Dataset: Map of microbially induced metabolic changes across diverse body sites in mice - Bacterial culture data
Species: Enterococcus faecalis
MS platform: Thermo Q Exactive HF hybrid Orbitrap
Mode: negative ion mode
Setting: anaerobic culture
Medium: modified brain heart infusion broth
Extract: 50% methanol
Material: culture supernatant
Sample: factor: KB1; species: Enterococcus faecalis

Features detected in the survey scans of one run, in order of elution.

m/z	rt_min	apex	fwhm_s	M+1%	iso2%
160.841	0.94	1.1e4	11	-	-
131.034	0.95	6.4e4	4	-	-
163.039	0.95	5.7e4	5	8	-
233.048	0.95	4.6e4	5	9	-
297.732	0.95	3.9e4	6	15	49
295.735	0.95	3.1e4	6	17	-
330.103	0.95	2.0e4	15	-	-
172.079	0.95	1.6e4	4	-	-
100.952	0.97	2.6e4	5	-	-
253.793	0.97	2.5e4	7	-	-
115.944	0.97	2.2e4	6	-	-
193.815	0.97	1.7e4	11	-	-
182.988	0.97	1.5e4	8	-	-
257.818	0.97	1.3e4	14	-	-
136.891	0.98	1.0e5	41	-	-
235.819	0.98	3.7e4	8	-	-
201.956	0.98	2.8e4	7	-	-
146.927	0.98	2.2e4	8	-	-
243.898	0.98	2.2e4	5	-	-
71.014	0.98	1.9e4	5	-	-
155.011	0.98	1.7e4	5	-	-
132.900	0.98	1.7e4	17	-	-
255.790	0.98	1.5e4	7	-	-
245.895	0.98	1.4e4	5	-	-
255.821	0.98	1.1e4	16	-	-
236.816	0.99	5.3e4	8	-	-
155.865	0.99	2.5e4	8	-	-
137.024	0.99	2.5e4	7	-	-
119.034	0.99	2.3e4	6	-	-
194.905	0.99	2.1e4	12	-	-
124.040	0.99	1.9e4	5	-	-
197.021	0.99	1.1e4	8	-	-
253.049	1.01	8.9e4	11	14	-
115.943	1.01	2.4e4	15	-	-
271.129	1.01	1.3e4	17	-	-
237.816	1.01	1.1e4	8	-	-
93.009	1.03	1.3e4	13	-	-
118.926	1.03	1.2e4	8	-	-
118.004	1.04	5.2e4	7	-	-
157.011	1.04	4.4e4	8	-	-
203.001	1.04	4.2e4	7	-	-
143.951	1.04	1.7e4	7	-	-
189.949	1.04	1.3e4	7	-	-
188.985	1.06	5.4e4	7	6	-
247.808	1.06	1.5e4	14	-	-
172.946	1.06	1.4e4	8	-	-
157.871	1.06	1.3e4	14	-	-
110.998	1.06	1.3e4	7	-	-
155.873	1.07	4.7e4	11	-	-
61.988	1.07	3.8e4	9	-	-
59.013	1.07	1.9e4	8	-	-
224.802	1.08	3.8e4	14	-	-
157.871	1.08	1.9e4	10	-	-
359.032	1.08	1.2e4	7	-	-
97.029	1.09	1.2e4	9	-	-
73.029	1.11	1.8e4	9	-	-
112.016	1.11	1.5e4	10	-	-
109.999	1.11	1.0e4	8	-	-
179.055	1.12	9.2e4	8	6	-
142.087	1.12	5.6e4	9	8	-
83.025	1.12	2.7e4	7	-	-
115.040	1.12	2.6e4	8	-	-
186.113	1.12	2.3e4	9	11	-
133.050	1.12	1.7e4	9	-	-
215.972	1.12	1.5e4	8	-	-
94.004	1.13	6.8e4	11	-	-
90.009	1.13	6.2e4	6	-	-
428.184	1.13	4.9e4	11	21	-
100.926	1.13	2.6e4	12	-	-
146.927	1.13	1.8e4	18	-	-
257.113	1.16	1.1e4	11	-	-
102.985	1.17	4.5e4	5	-	-
257.077	1.17	1.6e4	14	-	-
131.034	1.18	5.8e4	11	5	-
95.025	1.18	2.0e4	8	-	-
151.947	1.18	1.5e4	21	-	-
83.025	1.21	4.4e4	5	-	-
143.034	1.22	2.0e4	7	-	-
269.044	1.23	2.2e4	7	17	-
207.050	1.25	1.0e5	14	9	9
100.926	1.26	2.2e4	3	-	-
100.926	1.28	2.6e4	12	-	-
90.009	1.30	3.4e4	9	-	-
111.008	1.30	1.3e4	5	-	-
212.038	1.31	1.1e4	8	-	-
108.045	1.35	3.0e4	7	-	-
163.897	1.35	1.5e4	31	-	-
254.009	1.35	1.3e4	7	-	-
153.868	1.36	3.8e4	20	-	-
100.926	1.36	2.0e4	5	-	-
328.808	1.41	4.2e4	25	27	-
84.009	1.42	4.1e4	21	-	-
202.907	1.42	1.8e4	17	-	-
212.936	1.42	1.5e4	18	-	-
295.734	1.42	1.3e4	19	15	-
95.025	1.43	2.3e4	17	-	-
146.927	1.45	1.7e4	5	-	-
83.025	1.46	5.1e4	15	-	-
115.897	1.47	2.9e4	4	-	-
139.944	1.47	2.0e4	20	-	-
100.926	1.47	1.5e4	3	-	-
144.891	1.47	1.5e4	6	-	-
246.846	1.47	1.4e4	8	-	-
244.849	1.47	1.3e4	7	-	-
226.032	1.47	1.1e4	7	-	-
257.970	1.49	1.5e4	6	-	-
215.001	1.49	1.4e4	27	-	-
84.990	1.49	1.4e4	14	-	-
132.923	1.49	1.4e4	25	-	-
100.952	1.50	7.3e4	3	-	-
117.924	1.50	5.5e4	17	-	-
115.943	1.50	4.2e4	9	11	-
247.962	1.50	2.3e4	9	-	-
259.107	1.51	3.8e4	16	15	-
185.962	1.51	2.0e4	18	-	-
245.982	1.51	2.0e4	17	-	-
59.996	1.51	1.0e4	3	-	-
100.914	1.52	8.4e4	3	-	-
154.050	1.52	5.8e4	8	7	-
100.951	1.52	3.5e4	3	-	-
100.941	1.52	1.1e4	6	-	-
100.952	1.53	7.1e4	3	-	-
234.112	1.53	5.8e4	5	15	-
253.049	1.53	5.2e4	8	14	-
174.058	1.53	4.8e4	7	8	-
238.107	1.53	3.8e4	6	17	-
241.107	1.53	2.8e4	11	14	-
100.926	1.53	2.7e4	9	-	-
271.165	1.53	1.0e4	11	-	-
148.952	1.54	9.8e4	6	-	-
100.914	1.54	7.0e4	4	-	-
186.076	1.54	4.2e4	8	11	-
107.050	1.54	3.6e4	6	-	-
197.045	1.54	1.2e4	7	-	-
409.309	1.54	1.1e4	9	-	-
61.988	1.55	9.3e4	5	-	-
151.039	1.55	4.0e4	7	-	-
204.040	1.55	3.1e4	8	-	-
194.905	1.56	2.1e4	18	-	-
159.065	1.56	1.1e4	10	-	-
128.035	1.58	6.0e4	14	-	-
382.196	1.58	5.7e4	8	24	-
296.064	1.58	5.4e4	11	-	-
130.050	1.58	3.9e4	9	-	-
188.970	1.58	3.1e4	12	-	-
200.092	1.58	2.9e4	9	10	-
221.044	1.58	2.4e4	9	-	-
141.019	1.58	2.4e4	29	-	-
156.996	1.58	2.0e4	6	-	-
129.055	1.58	1.8e4	13	-	-
142.050	1.58	1.3e4	12	-	-
163.060	1.58	1.2e4	34	-	-
178.050	1.58	1.1e4	7	-	-
171.967	1.58	1.0e4	10	-	-
257.113	1.59	8.0e4	7	14	-
306.093	1.59	6.6e4	11	13	-
137.035	1.59	3.6e4	14	-	-
248.998	1.59	3.5e4	13	13	-
196.097	1.59	2.3e4	7	-	-
202.928	1.59	1.6e4	12	-	-
113.006	1.59	1.4e4	6	-	-
315.191	1.59	1.4e4	11	-	-
198.076	1.59	1.3e4	9	-	-
303.082	1.59	1.2e4	9	-	-
339.154	1.59	1.2e4	5	-	-
190.086	1.60	7.8e4	6	9	-
87.008	1.60	4.1e4	9	-	-
172.954	1.60	2.7e4	12	-	-
174.962	1.60	2.2e4	10	-	-
298.061	1.60	1.8e4	9	-	-
255.170	1.60	1.8e4	9	-	-
83.930	1.60	1.7e4	20	-	-
113.024	1.60	1.6e4	14	-	-
157.871	1.60	1.4e4	10	-	-
180.923	1.60	1.1e4	9	-	-
191.965	1.61	6.0e4	13	10	-
155.873	1.61	4.0e4	13	-	-
130.087	1.61	3.6e4	9	-	-
87.045	1.61	2.6e4	7	-	-
136.861	1.61	2.0e4	15	-	-
228.032	1.61	1.5e4	14	-	-
149.045	1.61	1.2e4	9	-	-
102.937	1.62	8.2e4	19	-	-
257.149	1.62	4.8e4	11	14	-
96.960	1.62	2.5e4	8	-	-
128.928	1.62	2.4e4	21	-	-
129.020	1.62	2.0e4	2	-	-
100.940	1.62	1.9e4	10	-	-
101.024	1.62	1.6e4	8	-	-
124.954	1.62	1.5e4	12	-	-
177.022	1.62	1.4e4	7	-	-
245.095	1.62	1.3e4	6	-	-
187.097	1.62	1.3e4	11	-	-
170.990	1.62	1.1e4	4	-	-
100.952	1.63	7.7e4	5	-	-
237.978	1.63	4.2e4	5	-	-
229.082	1.63	2.9e4	7	-	-
144.891	1.63	2.7e4	5	-	-
344.123	1.63	2.7e4	15	25	-
57.975	1.63	1.9e4	15	-	-
